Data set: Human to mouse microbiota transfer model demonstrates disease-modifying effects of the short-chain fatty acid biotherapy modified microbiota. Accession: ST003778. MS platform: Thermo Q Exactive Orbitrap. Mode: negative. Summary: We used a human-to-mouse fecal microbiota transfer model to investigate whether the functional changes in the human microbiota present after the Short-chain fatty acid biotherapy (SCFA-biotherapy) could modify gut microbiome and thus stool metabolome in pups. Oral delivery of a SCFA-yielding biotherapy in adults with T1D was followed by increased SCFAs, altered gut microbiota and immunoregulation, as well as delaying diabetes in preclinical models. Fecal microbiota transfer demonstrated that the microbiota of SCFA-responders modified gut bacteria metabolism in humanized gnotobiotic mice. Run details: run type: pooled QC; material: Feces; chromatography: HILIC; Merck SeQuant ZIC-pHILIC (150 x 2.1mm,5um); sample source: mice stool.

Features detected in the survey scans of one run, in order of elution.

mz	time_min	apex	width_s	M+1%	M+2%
423.1764	5.80	8.2e5	14	-	-
285.0610	5.80	8.0e5	82	-	-
194.0782	5.80	6.1e5	11	-	-
350.1244	5.80	5.3e5	32	-	-
380.1342	5.80	4.5e5	70	-	-
280.1186	5.80	4.4e5	24	-	-
351.1080	5.80	4.0e5	22	-	-
266.0669	5.80	3.8e5	34	-	-
271.1311	5.80	3.3e5	15	-	-
305.0873	5.80	3.3e5	14	-	-
390.1677	5.80	3.2e5	20	-	-
87.0086	5.80	2.9e5	31	-	-
256.1183	5.82	1.3e6	76	-	-
259.0827	5.82	6.4e5	49	-	-
379.2491	5.82	4.1e5	17	-	-
258.0981	5.82	3.6e5	45	-	-
338.1245	5.82	3.5e5	23	-	-
279.0993	5.82	3.3e5	17	-	-
184.0978	5.82	3.2e5	18	-	-
150.0559	5.82	2.8e5	7	-	-
267.0511	5.83	1.4e6	77	-	-
226.0719	5.83	7.8e5	60	-	-
208.0615	5.83	7.5e5	24	-	-
297.6168	5.83	6.1e5	10	-	-
366.1186	5.83	5.1e5	33	-	-
316.1873	5.83	4.5e5	14	-	-
609.1447	5.83	3.9e5	18	-	-
227.1393	5.83	3.5e5	27	-	-
304.6148	5.83	3.5e5	7	-	-
250.1082	5.83	3.2e5	33	-	-
233.0930	5.83	3.1e5	27	-	-
222.0886	5.83	3.0e5	103	-	-
283.0629	5.83	2.9e5	40	-	-
342.1156	5.83	2.7e5	15	-	-
127.0764	5.83	2.7e5	21	-	-
183.0662	5.85	4.0e5	71	-	-
259.1552	5.85	3.8e5	24	-	-
202.1084	5.85	2.6e5	32	-	-
168.0666	5.85	2.6e5	29	-	-
229.1081	5.85	2.6e5	33	-	-
201.1244	5.86	1.9e6	74	-	-
284.1262	5.86	1.1e6	30	-	-
285.0978	5.86	4.8e5	25	-	-
139.0400	5.86	4.3e5	76	-	-
153.0557	5.86	3.4e5	44	-	-
172.0979	5.86	2.7e5	12	-	-
368.1342	5.86	2.6e5	28	-	-
215.0489	5.88	1.2e6	61	-	-
347.1357	5.88	7.3e5	25	-	-
313.0922	5.88	5.0e5	42	-	-
137.0607	5.88	4.1e5	66	-	-
180.0666	5.88	4.0e5	45	-	-
229.1192	5.88	3.8e5	23	-	-
321.0975	5.88	3.7e5	13	-	-
247.0824	5.88	3.5e5	20	-	-
159.0299	5.88	3.4e5	26	-	-
335.1253	5.88	3.1e5	23	-	-
211.0810	5.88	3.1e5	10	-	-
197.0820	5.88	3.0e5	33	-	-
319.5767	5.88	2.9e5	9	-	-
310.0926	5.89	8.5e5	97	-	-
225.0406	5.89	4.5e5	74	-	-
240.0599	5.89	4.3e5	88	-	-
202.0181	5.89	3.9e5	20	-	-
241.1193	5.89	3.7e5	22	-	-
321.1457	5.89	3.2e5	22	-	-
298.0930	5.89	2.9e5	34	-	-
340.1037	5.89	2.7e5	30	-	-
165.0556	5.91	1.7e6	46	-	-
186.0770	5.91	1.1e6	30	-	-
260.1138	5.91	7.1e5	24	-	-
286.0930	5.91	5.8e5	26	-	-
365.1356	5.91	5.1e5	31	-	-
235.1087	5.91	4.5e5	19	-	-
164.0353	5.91	3.1e5	35	-	-
215.1035	5.91	2.9e5	23	-	-
203.0561	5.92	7.7e5	78	-	-
153.0193	5.92	3.9e5	58	-	-
198.0770	5.94	8.9e5	76	-	-
188.0928	5.94	2.8e5	95	-	-
243.1242	5.97	8.9e5	53	-	-
217.0718	5.97	8.3e5	76	-	-
354.1190	5.97	2.7e5	25	-	-
102.0640	5.98	4.7e5	35	-	-
167.0349	5.98	4.4e5	94	-	-
377.2177	5.98	2.8e5	21	-	-
282.1372	5.98	2.7e5	5	-	-
135.0450	6.00	6.4e5	63	-	-
288.1557	6.00	4.3e5	66	-	-
304.1339	6.00	3.1e5	36	-	-
279.1355	6.00	2.9e5	33	-	-
343.1029	6.01	9.9e5	38	-	-
194.0467	6.01	5.0e5	52	-	-
173.0454	6.01	4.6e5	92	-	-
353.0492	6.01	4.1e5	81	-	-
311.1042	6.01	3.6e5	18	-	-
184.0614	6.03	1.6e6	106	-	-
245.0668	6.03	1.1e6	40	-	-
212.0564	6.03	3.5e5	68	-	-
380.0995	6.03	2.7e5	25	-	-
267.0300	6.04	1.2e6	75	18	-
352.1042	6.04	3.2e5	35	-	-
121.0582	6.04	2.7e5	9	-	-
166.0545	6.06	1.1e6	123	-	-
393.0826	6.06	4.4e5	91	-	-
269.0154	6.06	3.3e5	22	-	-
149.0278	6.07	1.2e6	65	-	-
144.0454	6.07	5.7e5	44	-	-
193.0170	6.07	2.9e5	35	-	-
121.0294	6.18	1.8e6	37	-	-
188.0352	6.23	3.6e5	58	-	-
389.1239	6.24	2.7e5	19	-	-
100.9855	6.27	1.7e6	144	-	-
87.0450	6.30	1.1e6	22	-	-
116.0716	6.30	3.1e5	70	-	-
242.0665	6.32	5.2e5	63	-	-
87.0450	6.36	1.2e6	4	-	-
144.9754	6.36	7.5e5	126	-	-
256.0652	6.46	5.7e5	6	-	-
131.0713	6.50	9.8e5	15	-	-
108.9961	6.69	4.4e5	82	-	-
106.0410	6.70	1.1e6	4	-	-
191.0019	6.73	2.7e5	92	-	-
282.0616	6.75	7.5e5	72	-	-
94.9805	6.76	1.2e6	5	-	-
125.0355	6.79	1.9e6	85	7	-
94.9805	6.82	1.2e6	10	-	-
176.0389	6.90	4.8e5	51	-	-
524.2999	6.98	2.7e5	37	-	-
94.9805	6.99	1.3e6	9	-	-
331.2490	7.21	3.5e5	17	-	-
566.2867	7.21	3.2e5	33	-	-
496.2681	7.22	3.8e5	32	-	-
145.0508	7.24	3.9e5	36	-	-
94.9805	7.27	1.6e6	23	-	-
291.1379	7.28	3.8e5	23	-	-
403.2700	7.30	4.0e5	21	-	-
482.2523	7.33	7.6e5	23	-	-
135.9709	7.36	1.4e6	33	-	-
294.1792	7.36	4.8e5	40	-	-
311.2229	7.36	3.3e5	16	-	-
571.2879	7.37	3.4e5	29	-	-
217.1194	7.39	2.8e5	69	-	-
106.0410	7.40	1.7e6	9	-	-
109.0406	7.40	3.5e5	18	-	-
392.0987	7.42	3.8e5	21	-	-
113.0355	7.42	3.2e5	92	-	-
143.1076	7.44	6.5e5	36	-	-
376.9971	7.45	4.4e5	34	-	-
239.1402	7.45	3.1e5	21	-	-
514.3257	7.47	2.1e6	21	22	-
584.3549	7.47	3.1e5	8	-	-
912.5030	7.48	3.6e5	5	-	-
177.0921	7.48	3.0e5	35	-	-
227.2016	7.50	1.5e6	52	-	-
316.1353	7.50	7.8e5	13	-	-
299.0561	7.50	3.7e5	14	-	-
293.1758	7.51	2.6e6	43	-	-
281.1298	7.51	1.5e6	15	-	-
116.9343	7.51	1.5e6	11	-	-
425.2494	7.51	8.2e5	11	-	-
114.9362	7.53	2.8e6	11	-	-
487.3063	7.53	1.0e6	16	-	-
125.8996	7.53	9.6e5	6	-	-
649.3450	7.53	5.8e5	12	-	-
941.5098	7.54	1.8e6	6	-	-
123.9019	7.54	1.6e6	6	-	-
455.1008	7.54	1.0e6	5	-	-
324.6340	7.54	9.8e5	6	-	-
591.3168	7.54	8.9e5	5	-	-
440.2679	7.54	8.1e5	6	-	-
272.0931	7.54	7.4e5	4	-	-
327.0509	7.54	6.5e5	5	-	-
295.1556	7.56	2.8e6	10	47	-
503.3363	7.56	2.6e6	12	-	-
377.1971	7.56	2.6e6	10	-	-
317.6408	7.56	2.4e6	7	-	-
471.2414	7.56	2.3e6	13	-	-
611.2565	7.56	2.3e6	4	-	-
264.1384	7.56	2.0e6	5	-	-
316.6335	7.56	1.5e6	4	-	-
621.2673	7.56	1.4e6	7	-	-
296.1632	7.56	1.2e6	4	-	-
324.1573	7.56	9.6e5	3	-	-
446.1559	7.56	7.9e5	4	-	-
109.0293	7.56	7.5e5	13	-	-
531.2836	7.57	1.7e6	7	-	-
115.0762	7.57	1.5e6	5	-	-
275.1309	7.57	1.4e6	4	-	-
271.1291	7.57	1.1e6	5	-	-
211.1339	7.57	1.0e6	5	-	-
151.0583	7.59	2.2e6	5	-	-
581.2786	7.59	1.9e6	8	-	-
406.2678	7.59	1.5e6	7	-	-
301.1076	7.59	1.3e6	6	-	-
409.1896	7.59	1.3e6	5	-	-
263.0705	7.60	2.6e6	8	-	-
377.0874	7.60	2.1e6	11	-	-
246.0988	7.60	2.1e6	7	-	-
303.0876	7.60	1.6e6	9	-	-
389.0520	7.60	1.5e6	4	-	-
512.2691	7.60	1.4e6	8	-	-
320.0774	7.62	2.7e6	7	-	-
233.0929	7.62	2.6e6	6	-	-
337.0929	7.62	2.5e6	9	-	-
141.0193	7.62	2.4e6	9	-	-
322.0934	7.62	2.3e6	8	-	-
376.1037	7.62	2.3e6	6	-	-
248.0569	7.62	2.3e6	7	-	-
278.1034	7.62	2.3e6	7	-	-
268.0545	7.62	2.2e6	7	-	-
313.0923	7.62	2.2e6	10	-	-
327.0991	7.62	2.2e6	5	-	-
321.1094	7.62	2.2e6	6	-	-
365.1354	7.62	2.1e6	6	-	-
281.1394	7.62	2.0e6	7	-	-
397.1127	7.62	2.0e6	7	-	-
150.9893	7.62	1.9e6	4	-	-
201.0769	7.62	1.8e6	6	-	-
235.0279	7.62	1.8e6	9	-	-
167.0349	7.62	1.8e6	9	-	-
371.0976	7.62	1.8e6	9	-	-
265.0716	7.62	1.5e6	10	-	-
301.0926	7.62	1.5e6	10	-	-
216.0778	7.62	1.5e6	8	-	-
195.0328	7.62	1.4e6	9	-	-
236.0924	7.62	1.3e6	10	-	-
368.1342	7.62	1.3e6	8	-	-
143.0349	7.63	2.7e6	9	-	-
379.2119	7.63	2.6e6	6	-	-
357.1191	7.63	2.6e6	5	-	-
340.1395	7.63	2.5e6	7	-	-
491.2860	7.63	2.5e6	8	-	-
167.0712	7.63	2.4e6	7	-	-
279.1352	7.63	2.3e6	5	-	-
366.1196	7.63	2.2e6	11	-	-
342.2648	7.63	2.2e6	5	-	-
266.1032	7.63	2.2e6	7	-	-
209.0458	7.63	2.1e6	8	-	-
351.2173	7.63	2.1e6	6	-	-
228.0512	7.63	2.1e6	8	-	-
394.1132	7.63	2.0e6	8	-	-
277.1218	7.63	1.9e6	11	-	-
338.1241	7.63	1.9e6	9	-	-
237.0774	7.63	1.9e6	9	-	-
411.2382	7.63	1.8e6	5	-	-
123.0451	7.63	1.8e6	11	-	-
354.1189	7.63	1.8e6	9	-	-
235.0614	7.63	1.7e6	10	-	-
154.0510	7.63	1.6e6	6	-	-
182.0824	7.63	1.6e6	9	-	-
261.1130	7.63	1.6e6	7	-	-
183.0662	7.63	1.6e6	12	-	-
293.1149	7.63	1.6e6	6	-	-
339.0721	7.63	1.6e6	10	-	-
409.2592	7.63	1.6e6	6	-	-
215.0925	7.63	1.5e6	8	-	-
345.1354	7.63	1.5e6	6	-	-
203.0835	7.63	1.5e6	10	-	-
87.0087	7.63	1.5e6	10	-	-
429.0936	7.63	1.4e6	7	-	-
361.0923	7.63	1.4e6	11	-	-
351.1798	7.63	1.2e6	6	-	-
367.2484	7.63	1.1e6	10	-	-
202.0180	7.65	2.8e6	10	-	-
289.1283	7.65	2.8e6	7	-	-
255.0877	7.65	2.7e6	6	-	-
353.1722	7.65	2.7e6	11	-	-
565.2828	7.65	2.7e6	5	-	-
233.1035	7.65	2.6e6	5	-	-
128.0353	7.65	2.6e6	8	-	-
367.2122	7.65	2.6e6	9	-	-
389.1917	7.65	2.5e6	7	-	-
489.2374	7.65	2.5e6	11	-	-
210.0409	7.65	2.4e6	7	-	-
306.0981	7.65	2.4e6	7	-	-
290.1037	7.65	2.4e6	7	-	-
139.0401	7.65	2.3e6	8	-	-
293.0672	7.65	2.3e6	6	-	-
209.0819	7.65	2.3e6	7	-	-
327.2175	7.65	2.3e6	9	-	-
192.0667	7.65	2.3e6	8	-	-
235.1081	7.65	2.3e6	6	-	-
300.1933	7.65	2.2e6	5	-	-
140.0716	7.65	2.2e6	5	-	-
303.0719	7.65	2.2e6	8	-	-
357.2139	7.65	2.2e6	5	-	-
466.2922	7.65	2.1e6	7	-	-
339.1560	7.65	2.1e6	7	-	-
171.0663	7.65	2.0e6	7	-	-
262.0723	7.65	2.0e6	7	-	-
197.0928	7.65	2.0e6	9	-	-
267.0874	7.65	1.9e6	8	-	-
265.1443	7.65	1.9e6	7	-	-
348.1091	7.65	1.8e6	9	-	-
326.1239	7.65	1.8e6	6	-	-
259.1303	7.65	1.8e6	5	-	-
396.1294	7.65	1.7e6	8	-	-
364.1040	7.65	1.7e6	9	-	-
393.2639	7.65	1.7e6	7	-	-
284.0774	7.65	1.7e6	9	-	-
183.0299	7.65	1.7e6	10	-	-
268.1191	7.65	1.6e6	10	-	-
279.0867	7.65	1.6e6	10	-	-
276.0545	7.65	1.6e6	7	-	-
200.0564	7.65	1.6e6	8	-	-
583.2924	7.65	1.6e6	5	-	-
137.0243	7.65	1.6e6	11	-	-
224.1032	7.65	1.5e6	5	-	-
342.1175	7.65	1.4e6	9	-	-
332.1235	7.65	1.4e6	9	-	-
152.0716	7.65	1.3e6	11	-	-
317.0873	7.65	1.3e6	7	-	-
154.0622	7.65	1.3e6	5	-	-
229.1083	7.65	1.3e6	8	-	-
276.0874	7.65	1.3e6	13	-	-
299.1498	7.65	1.2e6	7	-	-
207.0665	7.65	1.2e6	10	-	-
115.0400	7.66	2.8e6	7	-	-
247.1188	7.66	2.8e6	7	-	-
263.1296	7.66	2.7e6	11	-	-
286.0931	7.66	2.6e6	16	-	-
552.2676	7.66	2.6e6	7	-	-
281.0665	7.66	2.6e6	9	-	-
224.6087	7.66	2.5e6	6	-	-
475.1298	7.66	2.4e6	5	-	-
367.1020	7.66	2.4e6	8	-	-
170.0823	7.66	2.4e6	6	-	-
261.0879	7.66	2.4e6	7	-	-
280.0594	7.66	2.4e6	5	-	-
353.0875	7.66	2.3e6	12	-	-
349.2016	7.66	2.3e6	9	-	-
427.1290	7.66	2.2e6	7	-	-
328.1022	7.66	2.1e6	4	-	-
208.0615	7.66	2.1e6	11	-	-
266.0671	7.66	2.1e6	9	-	-
235.0821	7.66	2.1e6	9	-	-
299.0758	7.66	2.1e6	9	-	-
155.0349	7.66	2.1e6	9	-	-
301.0561	7.66	2.0e6	8	-	-
153.0557	7.66	2.0e6	7	-	-
266.1268	7.66	2.0e6	5	-	-
182.0459	7.66	1.9e6	9	-	-
223.1088	7.66	1.9e6	6	-	-
211.0810	7.66	1.8e6	8	-	-
273.0986	7.66	1.8e6	6	-	-
401.2174	7.66	1.8e6	7	-	-
200.0927	7.66	1.8e6	24	-	-
300.1087	7.66	1.8e6	7	-	-
389.1635	7.66	1.8e6	6	-	-
280.1192	7.66	1.7e6	6	-	-
212.0929	7.66	1.7e6	10	-	-
361.1615	7.66	1.7e6	7	-	-
352.1037	7.66	1.7e6	11	-	-
336.1082	7.66	1.7e6	8	-	-
214.1085	7.66	1.6e6	7	-	-
281.1150	7.66	1.6e6	10	-	-
126.0560	7.66	1.5e6	6	-	-
272.1615	7.66	1.5e6	6	-	-
288.1561	7.66	1.5e6	38	-	-
258.0982	7.66	1.5e6	12	-	-
131.0349	7.66	1.4e6	6	-	-
306.1570	7.66	1.4e6	7	-	-
315.1432	7.66	1.4e6	6	-	-
380.1823	7.66	1.3e6	7	-	-
297.0618	7.66	1.3e6	13	-	-
350.1721	7.66	1.2e6	11	-	-
235.0719	7.66	1.1e6	7	-	-
255.1237	7.66	1.1e6	7	-	-
246.0773	7.68	2.8e6	9	-	-
207.0862	7.68	2.6e6	3	-	-
225.0407	7.68	2.6e6	9	-	-
359.1129	7.68	2.5e6	6	-	-
609.1450	7.68	2.4e6	24	-	-
256.0825	7.68	2.4e6	9	-	-
222.0773	7.68	2.4e6	9	-	-
292.0830	7.68	2.1e6	8	-	-
189.0769	7.68	2.1e6	7	-	-
275.0776	7.68	2.0e6	5	-	-
289.1658	7.68	2.0e6	16	-	-
161.0455	7.68	1.9e6	9	-	-
247.0824	7.68	1.8e6	15	-	-
145.0506	7.68	1.6e6	16	-	-
119.0171	7.68	1.6e6	8	-	-
450.2241	7.68	1.5e6	4	-	-
259.1187	7.68	1.5e6	7	-	-
283.0824	7.68	1.5e6	12	-	-
245.1145	7.68	1.4e6	7	-	-
159.0299	7.68	1.3e6	7	-	-
328.1516	7.68	1.3e6	6	-	-
290.0687	7.68	1.2e6	6	-	-
212.0563	7.69	2.8e6	27	-	-
233.0668	7.69	2.7e6	15	-	-
350.0881	7.69	2.2e6	21	-	-
211.0723	7.69	1.5e6	23	-	-
171.0299	7.71	2.7e6	13	-	-
144.0665	7.71	1.9e6	14	-	-
147.0300	7.71	7.2e5	4	-	-
277.0716	7.72	1.7e6	18	-	-
345.0981	7.72	1.3e6	12	-	-
